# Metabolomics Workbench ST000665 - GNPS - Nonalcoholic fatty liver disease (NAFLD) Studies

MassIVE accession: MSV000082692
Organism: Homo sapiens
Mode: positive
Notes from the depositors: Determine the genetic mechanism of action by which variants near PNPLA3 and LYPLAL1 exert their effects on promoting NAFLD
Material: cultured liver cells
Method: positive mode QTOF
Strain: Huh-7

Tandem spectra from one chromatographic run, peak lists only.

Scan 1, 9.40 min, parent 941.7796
941.7872 100
924.7706 3
923.7469 1
906.7573 22
888.7466 1
747.5701 2
656.5768 1
654.5622 1
642.5120 4
641.5062 2
630.5480 1
628.5380 5
627.5331 2
626.5217 1
625.5126 1
624.5045 2
618.5179 5
617.5145 2
604.5380 7
603.5325 4
602.5245 1
601.5204 1
600.4954 1
578.5201 2
576.5045 1
340.2936 1
339.2918 1
195.0360 2

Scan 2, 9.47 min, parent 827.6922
827.6999 100
810.7233 4
810.6738 2
809.7527 2
792.7092 2
783.5480 1
768.5972 1
767.5189 1
742.6375 1
580.5372 3
579.5405 2
566.5261 10
565.5208 5
554.4591 3
554.4408 1
553.4387 1
552.5034 20
551.4990 9
549.4846 1
538.4933 6
537.4898 5
536.4709 3
522.4521 1
521.4640 1
508.4525 1
314.2750 1
313.2759 2
184.0739 9

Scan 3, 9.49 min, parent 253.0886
253.0911 10
195.0373 100
134.9795 6
116.9688 77
88.9386 3
59.0637 45

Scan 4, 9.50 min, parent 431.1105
431.1134 8
237.0829 100
195.0363 65
116.9697 17

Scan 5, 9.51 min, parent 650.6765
650.6766 100
632.6605 35
614.6317 2
382.4063 1
368.3906 4
300.3241 2
296.3324 3
282.3161 13
282.2797 4
268.3010 4
264.2679 5

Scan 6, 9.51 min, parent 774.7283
757.6756 9
757.6399 5
756.7189 33
739.6656 12
739.6335 6
633.5779 10
633.5558 3
549.4826 3
545.4588 3
540.5370 5
522.5228 39
520.5019 8
519.4415 11
518.4844 6
509.4577 5
505.4231 10
502.4923 5
451.4150 5
391.3202 4
284.2987 4
266.2785 4
264.2693 8
184.0733 100

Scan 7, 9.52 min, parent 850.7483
850.7418 100
833.7007 11
832.7495 4
815.6916 2
751.7373 1
603.5384 1
591.5326 3
591.4996 3
579.4988 3
578.5231 6
577.5052 46
576.5089 2
575.5021 4
565.5217 2
565.4844 5
563.5000 15
561.4885 1
551.4678 30
550.4886 3
549.4861 3
549.4516 3
535.4747 2
522.5242 3
505.4272 2
167.0705 2

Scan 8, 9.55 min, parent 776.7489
776.7403 100
759.6461 2
758.7361 24
575.5016 3
561.4857 4
559.4753 2
547.4721 10
545.4580 4
540.5341 19
538.5186 3
535.4697 3
533.4556 9
522.5240 53
521.4576 2
520.5055 5
519.4401 7
512.5047 3
507.4400 12
505.4253 15
504.5119 6
494.4928 9
493.4258 2
491.4088 4
479.4075 5
477.3940 5
302.3058 2
284.2952 5
266.2845 3

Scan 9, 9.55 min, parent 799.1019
799.1042 21
605.0742 33
411.0469 100
393.0352 4
217.0178 72

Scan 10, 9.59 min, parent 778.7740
769.6221 13
761.6366 21
760.7437 78
743.6219 100
563.4974 9
549.4734 14
548.4809 11
547.4661 14
542.5366 17
541.5387 16
540.5244 8
535.4665 18
524.5325 59
523.5257 54
523.4677 13
522.5176 20
522.4593 10
521.4464 10
519.4385 8
509.4455 29
508.4449 27
507.4357 29
506.4284 14
505.4231 9
491.3433 13
473.3285 23
237.0439 9
221.0492 20

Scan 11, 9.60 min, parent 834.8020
817.7459 100
603.5346 5
577.5165 8
575.5010 20
563.5232 9
562.5150 3
561.4543 4
551.5038 7
549.4869 81
547.4736 16
535.4915 99
534.4881 53
521.4556 17
88.0772 8

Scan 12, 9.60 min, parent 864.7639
864.7548 79
847.7370 17
621.4843 5
619.5274 5
605.5483 4
593.5111 9
591.4968 88
577.5172 87
565.4802 100
563.4676 10
551.5017 7
549.4869 16
519.4403 16

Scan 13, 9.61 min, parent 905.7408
888.7718 11
870.7610 4
845.6159 4
634.5491 11
633.5465 5
632.5410 4
606.5175 100
605.5130 55
604.5380 52
603.5323 26
592.5267 4
590.5229 5
576.5077 9
575.5060 6
59.0631 9

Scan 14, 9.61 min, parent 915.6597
915.6678 54
910.7604 6
898.7599 100
880.7466 26
816.7398 16
644.5331 7
642.5181 18
641.5089 6
630.5563 9
628.5410 18
627.5318 7
618.5230 13
617.5096 6
616.4997 61
615.4979 27
606.5377 6
604.5343 29
603.5375 15
602.5205 15
599.5114 5
592.5024 41
591.5005 24
578.5206 30
577.5255 18
576.5083 12
574.4837 6
534.4839 51
195.0363 58

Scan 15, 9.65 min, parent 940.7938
940.7851 100
923.7600 18
922.8039 1
922.7653 1
905.7553 9
746.5505 2
669.5384 1
667.5272 2
653.5559 1
643.5200 2
641.5091 14
639.5005 1
629.5444 2
627.5324 2
623.5049 2
621.4800 3
619.5346 2
619.4645 1
617.5145 4
615.4994 3
605.5411 3
603.5306 14
601.5168 2
595.4685 5
579.5250 1
577.5179 4
565.4773 1
339.2862 1

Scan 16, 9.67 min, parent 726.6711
726.6693 97
709.6557 6
691.6489 100
690.6450 4
689.6464 3
551.5005 7
537.4855 8
523.4694 12
509.4561 17
495.4417 10
481.4257 26
467.4095 15
453.3942 33
427.4048 23
426.4028 24
425.3958 13
341.2965 11
340.2935 21
339.2893 15

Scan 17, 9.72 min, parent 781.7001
781.6990 100
764.6678 2
746.6196 2
587.5475 2
578.5146 3
577.5107 2
564.4969 3
563.4944 3
550.4824 5
549.4769 5
548.4750 2
538.4806 4
537.4780 4
536.4697 4
535.4670 3
523.4622 3
522.4523 3
521.4493 3
510.4501 10
509.4467 13
508.4438 8
507.4390 3
496.4358 2
495.4321 4
494.4263 2
482.4187 3
481.4152 5
480.4149 3

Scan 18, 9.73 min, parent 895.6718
878.7863 37
860.7751 47
622.5411 7
621.5354 7
620.5352 3
606.5524 78
605.5483 38
604.5358 37
603.5320 17
596.5247 7
595.5214 8
594.5161 7
593.5060 4
580.5361 22
579.5288 17
578.5221 100
577.5190 52
576.5062 43
575.5031 21
550.4896 11
549.4866 7

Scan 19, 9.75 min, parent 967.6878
950.7363 16
932.7751 5
696.5057 12
695.5032 5
622.4904 85
621.4854 51
312.2515 3
311.2486 6
195.0364 100
116.9686 5

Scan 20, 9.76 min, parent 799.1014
799.0995 13
781.7730 6
605.0733 33
587.0613 4
411.0467 100
217.0183 60

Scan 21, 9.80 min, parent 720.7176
720.7198 25
702.7067 100
684.7042 11
605.5515 7
579.5301 12
366.3716 3
362.3779 3
348.3627 24
334.3463 12
320.3318 8
184.0738 21

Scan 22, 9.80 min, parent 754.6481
737.6219 10
736.7286 7
695.4631 40
613.5197 17
571.4660 33
551.4931 10
549.4850 11
539.4922 11
538.4913 8
537.4865 38
525.4749 16
524.4779 10
523.4708 52
511.4665 19
510.4615 14
509.4520 100
508.4454 13
497.4424 10
495.4401 63
494.4237 9
483.4335 9
481.4255 48
480.4131 11
467.4123 13
409.3848 34
327.3029 10
259.2413 8
149.1317 7

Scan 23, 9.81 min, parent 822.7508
805.7803 100
787.7710 14
541.5366 9
540.5334 5
523.5270 21
522.5231 12

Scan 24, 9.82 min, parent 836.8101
819.7586 18
577.5187 58
563.5218 6
563.4661 4
551.5023 14
549.4861 100
537.5034 8
536.5026 4
523.4711 6
521.4547 5
88.0777 24

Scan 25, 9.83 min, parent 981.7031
981.7058 88
923.7554 4
899.7127 7
787.6028 39
786.5967 5
571.4720 5
547.4755 5
545.4600 3
195.0363 100
184.0728 4
116.9684 5

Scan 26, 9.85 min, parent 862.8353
845.7745 27
603.5341 46
591.4987 6
589.4844 7
577.5179 53
575.5032 100
563.5203 25
563.4655 6
562.5221 10
551.5062 10
549.4875 32
547.4736 6
523.4756 3
313.2745 3
88.0774 27
59.0628 3

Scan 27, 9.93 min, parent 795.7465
778.6921 8
606.5449 3
580.5266 11
579.5287 11
578.5120 28
577.5101 23
576.5038 10
552.4964 40
551.4933 43
550.4839 56
549.4778 45
548.4745 19
547.4709 4
526.4786 5
525.4760 5
524.4651 81
523.4630 100
522.4572 77
521.4478 41
520.4401 17
519.4365 4
498.4494 8
497.4467 12
496.4355 28
495.4326 33
494.4268 19
493.4251 4
59.0623 4

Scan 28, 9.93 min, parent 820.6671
818.0909 4
803.7015 15
605.5412 5
604.5370 4
603.5253 9
602.5206 6
577.5091 42
576.5062 32
575.4971 26
574.4902 14
573.4851 4
551.4948 5
550.4902 5
549.4766 100
548.4740 96
547.4707 39
546.4578 4
523.4620 24
522.4589 25
521.4484 41
520.4439 37
519.4408 12
312.2614 4
311.2578 3

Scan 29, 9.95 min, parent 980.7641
980.7784 100
963.7832 2
963.7365 1
898.7256 2
898.7012 1
895.7303 1
786.6616 39
786.6010 43
785.6618 5
695.5207 1
695.4941 2
635.5054 16
591.5349 1
217.0193 3
184.0738 4

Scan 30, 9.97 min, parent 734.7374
734.7422 18
716.7283 100
698.7134 10
686.7099 4
376.3963 6
366.3696 5
348.3623 36
336.3657 5
185.0790 3
184.0742 81

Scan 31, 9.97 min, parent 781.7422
779.2033 5
764.6851 6
578.5234 25
577.5196 9
564.5070 57
563.5044 22
550.4923 68
549.4888 28
538.4922 21
537.4888 9
536.4763 100
535.4728 47
524.4766 11
523.4697 6
522.4608 82
521.4573 43
510.4604 97
509.4568 56
508.4455 80
507.4421 44
496.4451 28
495.4409 17
494.4292 11
493.4243 7
482.4301 52
481.4260 33

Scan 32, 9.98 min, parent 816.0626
816.0744 4
798.7633 5
785.6707 10
604.0312 4
551.5007 4
547.4722 32
544.5455 5
543.4374 6
516.5148 38
311.2590 3
250.2537 5
185.0762 4
184.0738 100

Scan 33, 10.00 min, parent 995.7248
978.7632 10
696.5082 9
695.5016 3
650.5222 59
649.5192 32
195.0370 100
116.9689 5

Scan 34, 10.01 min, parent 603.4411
603.4417 100
585.4479 5
585.4239 3
571.4208 6
353.3232 2
317.1696 1
265.2507 3
263.1278 2
257.2307 1
239.1329 1
237.1187 2
231.0995 1
219.1015 1
205.0936 1
203.1785 2
197.0802 25
195.0973 1
189.1621 1
181.0811 2
175.1528 1
173.1376 1
163.1528 1
154.0626 3
145.1008 2
123.1219 1
121.1001 2
107.0851 2
95.0882 2

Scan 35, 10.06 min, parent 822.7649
805.7151 11
605.5422 13
604.5380 8
603.5297 4
591.5298 5
579.5264 8
578.5201 8
577.5107 64
576.5059 46
575.5031 15
573.4886 4
563.4998 5
562.4917 5
553.5009 11
552.4988 20
551.4949 100
550.4919 83
549.4835 62
548.4760 28
547.4726 15
545.4545 5
537.4809 9
536.4717 6
524.4725 5
523.4651 68
522.4598 67
521.4555 25
519.4382 4

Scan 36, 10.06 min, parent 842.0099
823.7200 11
773.6513 8
620.5333 17
587.4944 16
577.5433 16
577.5109 20
576.5021 18
575.5113 11
573.5014 36
561.4792 9
554.5264 7
554.5020 10
553.5281 11
553.4998 17
552.5042 24
551.4995 50
550.4905 32
549.4944 9
544.5414 7
543.4378 7
523.4666 17
523.4509 12
522.4571 13
516.5270 8
311.2543 7
184.0733 100
89.0800 9
88.0752 8

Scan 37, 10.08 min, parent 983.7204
983.7237 59
925.7507 4
925.7068 5
901.7352 8
825.6886 7
789.6161 18
649.5450 3
638.5222 22
637.5205 18
636.5001 4
625.5330 3
195.0360 100
116.9676 5

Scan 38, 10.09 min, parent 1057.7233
1057.7158 100
997.6920 7
975.7505 5
899.7415 3
899.6972 14
863.7090 57
800.6735 6
649.5226 3
253.0901 8
195.0365 80
116.9680 8

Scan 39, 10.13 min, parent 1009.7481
1009.7349 100
851.7161 27
851.6746 4
826.6758 3
825.6828 5
815.7034 28
815.6469 9
664.5292 4
195.0365 94
184.0715 3
116.9682 8

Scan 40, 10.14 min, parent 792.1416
734.5775 64
733.5833 11
732.5706 11
651.5525 100
575.5134 42
549.4780 30
547.4762 23
523.4785 36
521.4544 74
521.4209 36
519.4682 13
519.4492 13
493.4403 20
493.4156 25
492.5070 28
184.0724 13

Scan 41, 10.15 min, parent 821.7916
819.1071 6
804.7150 17
604.5373 35
603.5346 13
578.5200 37
577.5180 18
576.5042 71
575.5013 47
550.4871 100
549.4841 80
548.4731 68
547.4702 50
524.4763 16
523.4681 9
522.4575 78
521.4539 68
313.2744 4
311.2591 3
265.2533 4
237.2222 6

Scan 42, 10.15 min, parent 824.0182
806.7212 9
606.5428 12
605.5414 10
604.5356 5
580.5289 12
579.5277 13
578.5151 44
577.5115 42
576.5071 20
575.5034 5
552.4986 84
551.4954 100
550.4886 89
549.4813 55
548.4755 23
547.4701 7
526.4811 4
525.4783 5
524.4681 46
523.4638 62
522.4601 40
521.4548 12

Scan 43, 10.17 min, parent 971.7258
954.7867 5
911.7100 4
698.5323 6
650.5170 8
648.5042 3
626.5222 27
625.5200 16
624.5103 14
623.5068 8
195.0359 100
116.9682 4

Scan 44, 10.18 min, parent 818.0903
800.8080 8
800.7752 5
799.6822 13
760.6215 10
760.5961 5
760.5731 15
760.5398 5
575.5173 19
575.4935 6
575.4847 5
563.5179 14
551.5056 27
549.4887 100
548.4719 7
547.4734 65
545.4667 22
545.4395 12
544.5350 10
535.4741 10
521.4536 9
519.4505 15
518.5409 19
516.5320 9
339.2848 8
314.2732 10
313.2732 10
185.0762 7
184.0739 81

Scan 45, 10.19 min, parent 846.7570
846.7471 39
844.0417 6
829.7249 31
811.7142 5
629.5480 3
603.5303 45
601.5161 35
577.5086 7
577.4404 4
577.2620 4
577.0748 5
576.8707 5
576.5111 5
575.4982 100
573.4839 40
549.4833 48
549.0041 5
547.4675 92
521.4554 14
339.2894 11
311.2584 11
265.2528 7
263.2375 3
237.2215 9
219.2111 4

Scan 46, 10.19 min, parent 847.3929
830.7299 13
829.7269 5
604.5373 18
603.5339 18
602.5219 13
601.5184 13
577.5152 3
576.5032 63
575.4996 100
574.4906 17
573.4875 19
550.4901 27
549.4858 35
548.4732 50
547.4692 77
522.4595 3
521.4559 4
339.2900 5
311.2589 5
265.2536 4
237.2218 5

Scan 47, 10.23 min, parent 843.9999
826.8345 9
826.7801 7
785.5824 6
604.5372 12
603.5384 11
598.5826 7
591.5339 14
577.5191 52
575.5063 5
575.4897 7
565.5140 5
563.5027 93
551.5131 8
551.4933 6
549.4893 92
547.7265 9
544.5444 23
540.3715 9
537.4898 87
535.4712 100
523.4756 51
521.4588 45
509.4574 75
339.2905 10
265.2514 9
239.2411 7
237.2206 6
184.0750 23

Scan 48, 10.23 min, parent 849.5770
847.0454 3
832.7350 16
606.5438 16
605.5414 20
604.5341 20
603.5259 14
602.5246 6
580.5267 6
579.5266 10
578.5143 82
577.5110 100
576.5049 73
575.4982 38
574.4908 14
552.4995 31
551.4950 44
550.4855 66
549.4796 69
548.4752 38
547.4733 9
523.4673 3
340.2954 3
313.2732 3
312.2620 3
59.0629 4

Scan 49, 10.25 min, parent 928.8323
928.8257 100
925.8184 1
925.7813 1
911.8669 1
893.8799 1
893.8456 1
734.5589 1
646.4979 1
184.0736 1
100.1133 12
83.0872 1

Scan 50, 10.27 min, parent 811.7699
580.5295 12
579.5277 12
578.5245 7
568.5325 5
566.5157 37
565.5114 38
564.5057 18
554.5163 8
553.5092 11
552.4971 57
551.4945 57
550.4901 23
540.4958 51
539.4948 53
538.4835 100
537.4781 86
536.4758 39
535.4716 9
526.4814 15
525.4788 26
524.4714 27
523.4674 14
522.4615 6
512.4667 18
511.4648 30
510.4590 18
509.4550 6
184.0746 6

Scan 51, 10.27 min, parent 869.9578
853.7258 11
852.8353 11
852.8044 7
810.5656 10
614.6179 15
601.5192 12
598.5892 100
596.5787 9
586.4683 6
580.5396 15
579.5369 18
577.5035 6
575.5008 15
564.5045 9
552.4989 40
551.4893 9
550.4888 9
549.4849 9
547.4933 16
539.4860 28
536.4841 20
524.4814 8
524.4553 17
511.4608 8
263.2606 14
250.2512 22
184.0796 25
149.1367 6
